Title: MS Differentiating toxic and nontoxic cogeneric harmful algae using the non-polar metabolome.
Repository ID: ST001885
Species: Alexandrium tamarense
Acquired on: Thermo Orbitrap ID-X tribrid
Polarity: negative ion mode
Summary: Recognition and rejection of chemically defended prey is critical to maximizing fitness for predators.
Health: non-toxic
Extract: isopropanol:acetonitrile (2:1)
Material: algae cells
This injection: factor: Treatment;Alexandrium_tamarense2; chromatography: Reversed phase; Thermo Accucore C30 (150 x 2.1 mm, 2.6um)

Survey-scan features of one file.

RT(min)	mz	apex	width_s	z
3.69	173.435	1.8e5	9	-
3.69	455.422	1.7e5	3	-
3.69	159.975	1.6e5	6	-
3.69	763.646	1.5e5	11	-
3.70	770.498	7.6e5	4	1
3.70	746.469	4.6e5	5	-
3.70	758.498	4.3e5	4	1
3.70	846.546	3.7e5	3	-
3.70	1093.303	3.3e5	3	1
3.70	1361.919	2.7e5	3	1
3.70	811.498	2.5e5	4	1
3.70	705.604	2.2e5	7	-
3.70	913.498	2.1e5	3	1
3.70	465.432	2.1e5	9	-
3.70	817.515	2.0e5	4	1
3.70	694.607	1.9e5	10	-
3.70	795.522	1.7e5	6	-
3.70	751.609	1.7e5	9	-
3.70	649.541	1.5e5	9	-
3.70	675.484	1.4e5	6	-
3.70	231.932	1.4e5	8	-
3.70	1338.922	1.4e5	3	-
3.70	539.497	1.4e5	6	-
3.70	736.618	1.3e5	11	-
3.70	594.518	1.2e5	8	-
3.70	673.468	1.2e5	12	-
3.71	693.429	5.3e5	4	1
3.71	879.595	4.6e5	5	1
3.71	845.542	4.1e5	4	-
3.71	847.569	4.0e5	4	1
3.71	411.221	4.0e5	3	-
3.71	521.459	4.0e5	9	1
3.71	579.499	3.0e5	8	1
3.71	691.588	2.8e5	9	1
3.71	293.176	2.4e5	10	-
3.71	649.614	2.4e5	9	1
3.71	720.448	1.7e5	4	-
3.71	968.684	1.6e5	6	1
3.71	749.515	1.6e5	4	1
3.71	311.296	1.6e5	4	-
3.71	823.569	1.4e5	6	1
3.71	606.554	1.3e5	9	-
3.72	686.500	6.9e5	3	1
3.72	686.477	6.4e5	4	1
3.72	817.436	6.1e5	4	1
3.72	481.427	5.9e5	9	1
3.72	621.546	5.7e5	10	1
3.72	746.506	5.0e5	3	1
3.72	679.588	3.2e5	11	1
3.72	677.609	2.8e5	9	1
3.72	869.558	2.7e5	10	-
3.72	693.495	2.5e5	7	1
3.72	719.620	2.4e5	9	-
3.72	1031.561	2.3e5	6	1
3.72	1280.815	2.2e5	3	-
3.72	664.516	2.1e5	5	1
3.72	708.623	2.1e5	9	-
3.72	647.598	2.1e5	9	-
3.72	565.483	2.1e5	9	-
3.72	652.560	1.9e5	7	-
3.72	539.469	1.9e5	8	1
3.72	345.104	1.7e5	11	-
3.72	969.756	1.6e5	3	-
3.72	663.557	1.5e5	11	-
3.72	423.007	1.4e5	11	-
3.72	719.456	1.4e5	5	-
3.72	779.641	1.3e5	7	-
3.72	638.544	1.3e5	8	-
3.72	849.683	1.3e5	9	-
3.72	695.583	1.3e5	9	-
3.72	1161.636	1.2e5	3	-
3.72	651.593	1.2e5	8	-
3.72	833.553	1.2e5	4	-
3.72	323.013	1.2e5	17	-
3.72	678.576	1.2e5	10	-
3.73	609.546	5.3e5	11	1
3.73	693.604	4.2e5	10	-
3.73	1239.652	2.6e5	4	1
3.73	1049.661	2.0e5	4	1
3.73	723.615	1.3e5	10	-
3.73	820.530	6.0e5	3	1
3.73	695.525	3.3e5	4	1
3.73	621.521	3.0e5	8	-
3.73	1016.515	2.7e5	5	-
3.73	707.583	2.2e5	9	-
3.73	902.637	2.0e5	6	1
3.73	777.662	1.6e5	9	-
3.73	807.672	1.3e5	9	-
3.73	779.677	1.2e5	4	1
3.74	507.443	6.3e5	5	1
3.74	842.579	5.4e5	6	1
3.74	439.416	4.7e5	11	1
3.74	715.500	4.3e5	3	1
3.74	451.416	3.6e5	9	1
3.74	509.459	2.9e5	6	-
3.74	816.519	2.4e5	5	1
3.74	709.526	2.2e5	4	1
3.74	523.474	1.9e5	11	-
3.74	637.577	1.8e5	9	1
3.74	790.503	1.3e5	4	-
3.74	665.609	1.2e5	8	-
3.75	688.516	4.8e5	4	1
3.75	647.537	4.2e5	5	1
3.75	1139.621	1.6e5	3	-
3.75	777.548	1.3e5	4	-
3.75	1009.611	1.2e5	3	-
3.75	681.604	1.2e5	9	-
3.76	635.452	6.6e5	4	1
3.76	967.508	5.0e5	5	1
3.76	649.577	4.4e5	10	1
3.76	789.516	4.3e5	4	1
3.76	693.471	4.1e5	5	1
3.76	748.498	2.9e5	3	-
3.76	563.504	1.9e5	11	1
3.76	765.516	1.8e5	4	1
3.76	765.625	1.6e5	12	-
3.76	633.546	1.5e5	11	-
3.76	664.596	1.2e5	11	-
3.77	453.432	3.0e5	3	1
3.77	634.505	2.1e5	4	-
3.77	495.443	1.9e5	11	-
3.77	679.624	1.8e5	9	-
3.77	906.632	1.7e5	4	1
3.78	655.458	7.1e5	2	-
3.78	607.567	7.0e5	3	1
3.78	649.468	6.5e5	3	1
3.78	698.468	5.0e5	3	-
3.78	776.545	3.2e5	4	-
3.78	916.535	3.0e5	2	-
3.78	859.667	2.3e5	4	1
3.78	709.599	1.6e5	11	-
3.78	906.547	1.5e5	3	-
3.78	857.652	1.2e5	5	-
3.79	1455.056	3.2e5	3	1
3.79	1759.193	1.3e5	2	1
3.80	912.582	5.4e5	10	1
3.81	784.570	1.5e5	3	-
3.84	834.567	5.7e5	6	1
3.84	784.573	2.5e5	4	-
3.85	1519.090	2.6e5	4	1
3.85	1610.182	1.6e5	7	1
3.85	1544.161	2.3e5	4	1
3.85	802.561	1.6e5	9	-
3.86	1607.172	6.1e5	7	1
3.87	716.487	2.0e5	4	-
3.88	776.517	1.4e5	4	1
3.89	1365.950	5.6e5	3	1
3.89	746.506	4.6e5	9	-
3.89	727.516	4.3e5	3	1
3.89	846.529	3.1e5	5	1
3.89	997.519	1.8e5	3	1
3.90	870.610	7.7e5	5	1
3.90	551.506	4.1e5	4	1
3.90	899.605	2.2e5	3	1
3.90	609.546	1.6e5	11	1
3.90	730.503	1.5e5	3	1
3.90	523.511	1.3e5	4	-
3.90	619.375	1.2e5	3	-
3.91	748.484	6.1e5	4	-
3.91	481.427	5.0e5	4	1
3.91	649.468	4.3e5	4	1
3.91	972.627	3.6e5	4	1
3.91	621.546	3.2e5	11	1
3.91	451.416	2.2e5	4	-
3.91	875.562	1.7e5	4	1
3.91	738.532	1.6e5	3	-
3.91	522.462	1.4e5	4	-
3.91	857.651	1.4e5	4	-
3.91	694.607	1.3e5	11	-
3.92	649.577	4.2e5	11	1
3.92	893.575	2.9e5	4	1
3.92	605.551	2.7e5	11	1
3.92	607.530	2.3e5	3	1
3.92	700.477	2.2e5	2	1
3.92	721.635	2.0e5	11	-
3.92	677.572	1.8e5	5	1
3.92	585.328	1.8e5	5	-
3.92	439.416	1.8e5	6	-
3.92	735.651	1.4e5	4	-
3.92	819.451	1.4e5	4	1
3.92	1543.084	1.4e5	3	1
3.92	735.615	1.4e5	11	-
3.92	739.536	1.3e5	3	-
3.92	649.614	1.3e5	4	1
3.93	586.484	6.3e5	4	1
3.93	623.562	6.0e5	4	1
3.93	635.562	5.4e5	6	1
3.93	679.588	2.7e5	10	1
3.93	622.460	2.3e5	3	-
3.93	523.474	1.9e5	4	1
3.93	707.619	1.5e5	11	1
3.93	811.475	1.4e5	2	-
3.93	591.535	1.3e5	11	1
3.94	772.558	5.0e5	4	1
3.94	638.500	3.0e5	4	1
3.94	736.492	2.6e5	4	1
3.94	1203.954	2.0e5	3	1
3.94	469.402	1.8e5	3	-
3.94	577.520	1.7e5	5	1
3.94	453.432	1.4e5	8	-
3.94	1276.938	1.3e5	3	1
3.94	695.619	1.3e5	10	1
3.94	1615.128	1.2e5	3	1
3.95	674.476	3.1e5	4	-
3.95	1433.002	2.5e5	3	1
3.95	684.449	1.5e5	3	-
3.95	669.450	1.4e5	9	1
3.96	883.519	4.9e5	4	1
3.96	1632.070	3.3e5	3	1
3.96	862.626	2.9e5	4	1
3.96	1123.664	1.5e5	2	1
3.96	633.582	1.4e5	8	-
3.96	747.511	1.3e5	4	-
3.96	1560.027	1.2e5	3	-
3.97	996.658	4.9e5	4	1
3.97	745.541	3.2e5	5	1
3.97	871.558	2.6e5	6	1
3.97	597.452	1.9e5	6	-
3.97	231.932	1.6e5	10	-
3.97	1459.018	1.2e5	3	1
3.97	651.484	3.4e5	5	1
3.97	632.438	2.6e5	3	1
3.97	772.513	2.0e5	5	1
3.97	1567.092	1.6e5	2	-
3.98	1040.902	4.3e5	3	1
3.98	635.536	2.0e5	5	-
3.98	750.551	1.6e5	2	1
3.98	706.534	1.2e5	6	-
3.99	771.518	3.2e5	4	1
3.99	1066.917	3.2e5	3	1
3.99	697.526	2.3e5	6	1
3.99	1239.972	2.1e5	4	1
3.99	566.523	1.9e5	10	-
3.99	535.511	1.4e5	5	-
3.99	751.646	1.4e5	9	-
3.99	1107.318	1.4e5	4	-
3.99	786.530	1.4e5	6	-
3.99	807.793	1.3e5	3	-
3.99	864.546	1.3e5	4	-
4.00	909.580	7.5e5	4	1
4.00	158.975	6.6e5	4	-
4.00	712.492	5.3e5	4	1
4.00	790.561	5.3e5	4	1
4.00	383.353	5.2e5	3	1
4.00	459.409	4.7e5	3	1
4.00	501.396	4.4e5	4	1
4.00	835.569	4.0e5	5	1
4.00	676.487	3.1e5	6	-
4.00	583.414	2.8e5	4	1
4.00	1105.914	2.6e5	3	1
4.00	681.473	2.6e5	4	1
4.00	651.557	1.9e5	9	-
4.00	537.490	1.8e5	11	-
4.00	691.588	1.7e5	9	-
4.00	1079.898	1.6e5	3	-
4.00	724.483	1.6e5	4	-
4.00	865.549	1.5e5	3	-
4.00	662.581	1.4e5	4	-
4.00	705.640	1.3e5	11	1
4.00	709.599	1.3e5	9	1
4.01	725.481	7.4e5	4	1
4.01	1054.917	3.2e5	3	1
4.01	985.519	2.4e5	4	-
4.01	705.531	2.2e5	9	-
4.01	661.577	1.7e5	7	-
4.01	763.646	1.3e5	11	-
4.02	655.515	4.4e5	4	1
4.02	699.465	3.8e5	4	1
4.02	693.604	2.6e5	11	-
4.02	986.522	2.4e5	4	-
4.02	715.500	2.1e5	4	1
4.02	749.630	2.0e5	10	1
4.02	765.483	1.3e5	3	-
4.02	981.487	1.3e5	4	-
4.03	637.577	6.0e5	5	1
4.03	648.453	4.7e5	3	-
4.03	1080.933	4.4e5	3	1
4.03	1025.254	3.3e5	4	-
4.03	565.520	3.3e5	11	-
4.03	700.492	2.9e5	4	-
4.03	669.496	2.0e5	3	-
4.03	679.526	1.7e5	4	-
4.03	553.483	1.5e5	6	-
4.03	547.511	1.4e5	4	-
4.03	698.468	1.4e5	4	-
4.03	859.667	1.3e5	9	-
4.03	665.572	1.2e5	11	-
4.04	741.516	7.4e5	6	1
4.04	663.593	4.3e5	40	-
4.04	1026.254	3.7e5	3	1
4.04	705.542	3.6e5	3	1
4.04	551.542	3.0e5	17	1
4.04	655.458	2.1e5	4	-
4.04	857.651	1.6e5	3	-
4.04	595.530	1.5e5	6	-
4.06	1684.113	2.5e5	2	1
4.06	1451.016	2.0e5	3	1
4.06	1616.113	2.0e5	3	1
4.06	561.419	1.4e5	4	-
4.07	861.502	7.3e5	7	1
4.07	797.516	4.5e5	5	1
4.07	1030.523	3.4e5	4	1
4.07	1221.783	1.5e5	3	-
4.08	1610.020	1.3e5	3	1
4.09	1593.112	5.2e5	5	1
4.09	619.567	7.4e5	8	1
4.09	521.459	3.9e5	7	1
4.09	798.573	2.4e5	4	1
4.10	675.484	6.6e5	11	-
4.10	925.620	1.4e5	4	1
4.10	535.511	1.3e5	6	-
4.11	495.454	3.4e5	4	1
4.11	465.432	3.2e5	11	1
4.11	197.808	3.2e5	7	-
4.11	1531.087	3.0e5	4	1
4.11	971.503	2.8e5	4	1
4.11	873.537	2.8e5	4	1
4.11	661.468	1.8e5	4	-
4.11	551.469	1.6e5	4	-
4.11	653.500	1.4e5	7	-
4.11	722.639	1.2e5	8	-
4.12	195.811	2.9e5	7	-
4.12	827.547	2.3e5	5	1
4.12	516.428	2.2e5	4	-
4.12	1214.906	1.4e5	3	-
4.12	637.541	1.3e5	9	-
4.13	714.532	5.7e5	4	1
4.13	586.483	5.1e5	3	1
4.13	745.526	4.3e5	7	1
4.13	721.461	2.4e5	4	1
4.13	664.597	2.0e5	25	1
4.13	679.588	1.9e5	9	-
4.13	553.428	1.8e5	3	-
4.13	199.805	1.7e5	7	-
4.13	579.499	1.6e5	7	-
4.13	707.489	1.6e5	4	-
4.13	517.432	1.3e5	3	-
4.13	723.662	1.2e5	3	-
4.13	869.558	1.2e5	2	1
4.14	623.598	1.4e5	15	1
4.15	1034.526	3.4e5	4	1
4.15	1571.056	2.9e5	3	1
4.15	887.518	1.8e5	4	1
4.15	817.657	1.4e5	5	1
4.16	647.508	5.5e5	7	1
4.16	299.099	3.1e5	20	-
4.16	890.525	2.6e5	5	1
4.16	776.532	1.8e5	4	-
4.16	1597.071	1.8e5	3	1
4.16	664.516	1.5e5	4	-
4.16	622.460	1.4e5	4	1
4.17	858.610	4.2e5	4	1
4.17	702.531	3.9e5	4	1
4.17	762.508	3.4e5	4	1
4.17	760.522	1.5e5	7	-
4.17	846.470	1.2e5	3	-
4.18	788.524	7.9e5	4	1
4.18	812.509	1.6e5	4	1
4.21	469.438	7.3e5	6	1
4.21	932.647	6.4e5	4	1
4.21	662.476	3.5e5	5	1
4.21	574.482	2.9e5	2	-
4.21	847.558	4.5e5	5	1
4.21	838.569	2.7e5	5	1
4.21	870.593	2.5e5	4	1
4.21	673.449	1.6e5	5	1
4.21	797.558	1.6e5	6	-
4.22	700.484	2.5e5	4	-
4.22	734.467	2.2e5	5	1
4.22	861.560	2.2e5	6	1
4.22	758.519	1.5e5	3	-
4.22	601.468	1.2e5	4	-
4.23	727.515	6.1e5	5	1
4.23	610.460	4.9e5	3	1
4.23	771.518	2.2e5	6	1
4.23	743.532	2.0e5	6	1
4.23	779.604	1.8e5	4	1
4.23	703.624	1.5e5	15	-
4.23	699.466	1.5e5	2	-
4.23	425.400	1.3e5	7	-
4.24	495.443	6.1e5	13	1
4.24	945.577	5.5e5	4	1
4.24	1015.529	2.4e5	5	1
4.24	767.532	2.4e5	4	1
4.24	593.515	1.9e5	9	1
4.24	908.611	1.9e5	4	1
4.24	758.579	1.8e5	8	-
4.24	649.468	1.3e5	5	1
4.25	701.500	6.5e5	13	1
4.25	623.536	5.6e5	4	1
4.25	535.474	5.5e5	6	1
4.25	465.432	4.1e5	6	-
4.25	760.513	3.4e5	6	1
4.25	622.586	2.7e5	10	-
4.25	657.473	2.5e5	4	1
4.25	661.460	2.4e5	4	1
4.25	495.454	1.9e5	5	-
4.25	846.610	1.6e5	4	1
4.25	711.484	1.6e5	4	1
4.26	697.460	4.6e5	4	1
